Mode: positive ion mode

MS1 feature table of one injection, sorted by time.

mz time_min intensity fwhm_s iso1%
1009.503 11.03 8.1e0 5 -
259.217 11.04 1.2e1 3 -
113.968 11.05 5.1e1 29 -
158.967 11.06 4.2e1 20 -
494.340 11.06 1.5e1 11 -
467.135 11.06 1.2e1 4 -
115.970 11.07 2.7e1 5 -
139.992 11.08 3.2e1 14 -
115.966 11.08 2.0e1 5 -
480.312 11.09 3.4e1 11 -
637.218 11.10 1.9e1 5 -
141.001 11.10 1.2e1 5 -
982.526 11.10 1.0e1 5 -
392.182 11.11 9.1e0 3 -
632.212 11.12 2.2e1 5 -
186.961 11.12 1.6e1 4 -
502.339 11.12 8.1e0 4 -
633.213 11.13 3.4e1 9 -
596.321 11.14 2.5e1 3 -
635.208 11.15 4.5e1 8 -
521.571 11.15 1.1e1 5 -
580.289 11.15 4.8e1 8 -
452.252 11.17 4.3e1 4 -
637.210 11.17 2.1e1 5 -
112.963 11.17 8.4e0 4 -
337.279 11.18 4.9e1 7 -
100.016 11.18 1.1e1 5 -
115.970 11.19 2.2e1 15 -
130.969 11.19 1.9e1 6 -
617.245 11.19 8.1e0 5 -
580.301 11.20 4.1e1 5 -
261.230 11.20 2.6e1 4 -
287.642 11.20 1.8e1 7 -
636.215 11.20 1.7e1 5 -
169.985 11.20 7.1e0 10 -
142.996 11.20 9.1e0 3 -
532.360 11.21 2.3e1 3 -
355.288 11.22 2.0e1 5 -
141.000 11.23 1.6e1 6 -
355.299 11.23 1.2e1 4 -
